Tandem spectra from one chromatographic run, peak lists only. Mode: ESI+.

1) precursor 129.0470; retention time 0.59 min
vs [> 50 %] at m/z 85.047.
s [20–50 %] at m/z 100.074 117.963.

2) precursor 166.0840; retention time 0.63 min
vs [> 50 %] at m/z 120.078 166.084.
s [20–50 %] at m/z 84.958.
m [5–20 %] at m/z 125.985 162.006.
w [≤ 5 %] at m/z 93.070 103.044 107.034 119.894 124.085 131.050 132.042 136.950 150.057.

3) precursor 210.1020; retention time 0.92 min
vs [> 50 %] at m/z 163.096.
s [20–50 %] at m/z 87.039 103.035 195.122.
m [5–20 %] at m/z 77.058 89.056 90.061 95.076 103.074 121.048 164.099 171.004 181.929 195.095.

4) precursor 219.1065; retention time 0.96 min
vs [> 50 %] at m/z 217.102 219.105.
s [20–50 %] at m/z 111.913 178.039 189.056 202.103.
m [5–20 %] at m/z 102.054 155.083 175.999 180.037 191.001 193.095 207.054 215.014.

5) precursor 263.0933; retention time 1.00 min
vs [> 50 %] at m/z 263.096.
m [5–20 %] at m/z 135.060 147.053 184.055 189.879 200.942 203.003 214.983 219.147 232.080 245.081 250.919 256.933 261.136.

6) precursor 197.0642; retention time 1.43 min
vs [> 50 %] at m/z 197.066.
m [5–20 %] at m/z 139.921 140.047 149.939 150.089 151.032 154.960 157.989 174.973 182.992 193.031.

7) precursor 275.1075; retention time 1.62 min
vs [> 50 %] at m/z 275.111.
s [20–50 %] at m/z 259.115.
m [5–20 %] at m/z 172.080 173.074 183.913 185.005 202.981 204.929 206.080 211.981 228.961 252.938 252.989 260.274.

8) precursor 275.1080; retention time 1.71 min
vs [> 50 %] at m/z 275.110.
m [5–20 %] at m/z 158.960 243.951 259.120 260.037.
w [≤ 5 %] at m/z 130.124 140.068 156.098 191.971 208.057 214.121 228.093 230.018 257.984.

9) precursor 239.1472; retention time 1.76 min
vs [> 50 %] at m/z 89.058 133.083 239.146.
m [5–20 %] at m/z 134.085 135.102 177.113 195.119.
w [≤ 5 %] at m/z 91.073 123.115 133.971 180.092 191.037 221.082 227.002.

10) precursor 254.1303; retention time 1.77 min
vs [> 50 %] at m/z 89.058 133.084 239.145.
s [20–50 %] at m/z 103.037 207.121.
m [5–20 %] at m/z 87.042 119.068 121.084 131.066 147.060 151.096 163.095 177.111 189.937.

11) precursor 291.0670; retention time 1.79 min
vs [> 50 %] at m/z 289.087.
m [5–20 %] at m/z 89.060 113.962 145.010 150.895 192.956 200.067 200.943 207.050 209.932 231.076 243.102 251.081 263.933.

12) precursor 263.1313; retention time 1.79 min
vs [> 50 %] at m/z 261.129.
s [20–50 %] at m/z 263.134.
w [≤ 5 %] at m/z 83.867 119.001 133.966 151.002 160.031 190.121 219.797 221.109 221.240 239.023 239.891 245.090.

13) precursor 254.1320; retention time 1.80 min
vs [> 50 %] at m/z 103.037 133.084 207.122 239.148.
s [20–50 %] at m/z 89.058 131.070.
m [5–20 %] at m/z 104.040 119.068 121.084 151.095 163.097 177.111 235.117.
w [≤ 5 %] at m/z 134.088.

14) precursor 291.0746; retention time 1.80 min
vs [> 50 %] at m/z 289.087 291.078.
m [5–20 %] at m/z 124.987 133.009 160.079 162.023 177.046 178.038 188.035 231.083 232.088 237.930 239.076 256.049.

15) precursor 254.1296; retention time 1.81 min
vs [> 50 %] at m/z 89.057 103.037 133.084 239.147.
s [20–50 %] at m/z 121.084 131.067 207.119.
m [5–20 %] at m/z 87.042 147.063 163.094 177.110 235.117.
w [≤ 5 %] at m/z 104.038 254.130.

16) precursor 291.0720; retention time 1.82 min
vs [> 50 %] at m/z 289.091.
m [5–20 %] at m/z 88.987 133.014 139.092 193.915 196.962 221.065 227.089 232.048 239.028 247.080 251.073 263.959 265.092.

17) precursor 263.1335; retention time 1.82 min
vs [> 50 %] at m/z 261.130.
s [20–50 %] at m/z 263.135.
w [≤ 5 %] at m/z 91.018 125.062 149.044 151.029 176.083 195.128 206.993 214.043 219.116 237.105 238.917 238.939.

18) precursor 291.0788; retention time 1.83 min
vs [> 50 %] at m/z 289.087 291.079.
m [5–20 %] at m/z 134.024 162.980 174.093 177.038 179.002 194.060 195.058 206.116 207.050 227.031 247.079 249.038.

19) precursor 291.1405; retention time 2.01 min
vs [> 50 %] at m/z 259.114 291.141.
m [5–20 %] at m/z 127.035 159.061 191.139 212.090 224.011 228.131 235.081 246.927 262.758 267.908 272.159 289.083.

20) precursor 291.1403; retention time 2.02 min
vs [> 50 %] at m/z 291.139.
s [20–50 %] at m/z 259.112.
m [5–20 %] at m/z 101.059 154.058 203.128 218.945 220.135 227.959 230.085 248.886 257.072 271.015 272.096 284.976.

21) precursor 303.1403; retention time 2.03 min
vs [> 50 %] at m/z 303.138.
m [5–20 %] at m/z 117.071 147.117 198.061 217.108 236.001 238.866 259.117 270.913 277.910 281.029 293.084 301.146 301.177.

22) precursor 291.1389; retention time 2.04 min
vs [> 50 %] at m/z 291.138.
s [20–50 %] at m/z 259.111.
m [5–20 %] at m/z 84.054 113.080 127.952 137.908 173.127 178.977 194.095 218.134 256.986 260.103 279.997 289.207.

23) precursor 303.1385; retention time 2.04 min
vs [> 50 %] at m/z 303.138.
m [5–20 %] at m/z 153.003 167.067 168.019 176.938 186.064 203.990 207.178 218.990 237.015 243.148 245.122 255.028 301.142.

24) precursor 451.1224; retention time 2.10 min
vs [> 50 %] at m/z 451.125.
m [5–20 %] at m/z 240.041 269.121 290.332 298.145 309.021 347.158 348.161 362.043 371.159 371.193 383.073 409.868 416.178.

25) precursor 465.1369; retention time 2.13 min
vs [> 50 %] at m/z 465.139.
m [5–20 %] at m/z 160.059 177.048 211.098 233.942 234.016 262.059 304.090 359.097 379.133 391.044 396.092 456.554 463.195.

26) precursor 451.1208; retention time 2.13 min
vs [> 50 %] at m/z 451.116.
s [20–50 %] at m/z 449.148 449.200.
m [5–20 %] at m/z 103.034 121.103 137.066 228.988 230.082 239.024 257.071 261.829 268.955 271.063 433.998.

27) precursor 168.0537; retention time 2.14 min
vs [> 50 %] at m/z 168.052.
s [20–50 %] at m/z 84.957.
m [5–20 %] at m/z 97.990 113.122 123.090 137.007 139.049 143.994 148.050 154.053 154.919 155.044.
w [≤ 5 %] at m/z 117.036 144.965.

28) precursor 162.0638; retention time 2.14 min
vs [> 50 %] at m/z 139.051.
s [20–50 %] at m/z 113.032 126.044 148.057 162.066.
m [5–20 %] at m/z 83.082 84.956 104.030 117.035 122.037 135.047 140.053 141.048 145.016.

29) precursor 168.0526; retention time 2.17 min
vs [> 50 %] at m/z 168.053.
m [5–20 %] at m/z 139.049 148.055.
w [≤ 5 %] at m/z 84.954 113.035 117.034 126.044 130.045 135.048 143.993 146.038 155.046 162.989 163.027.

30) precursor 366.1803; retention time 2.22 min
vs [> 50 %] at m/z 347.166.
s [20–50 %] at m/z 366.177.
m [5–20 %] at m/z 112.078 128.030 130.108 208.089 249.033 251.080 290.217 304.778 306.035 321.126 348.171 350.131.

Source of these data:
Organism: Homo sapiens
Mass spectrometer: maXis
Study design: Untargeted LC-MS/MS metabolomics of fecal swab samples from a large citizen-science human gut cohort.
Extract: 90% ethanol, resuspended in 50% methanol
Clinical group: unhealthy (not otherwise specified)
Material: feces
Title: AmericanGut3K dataset
Keywords: Fecal
Accession: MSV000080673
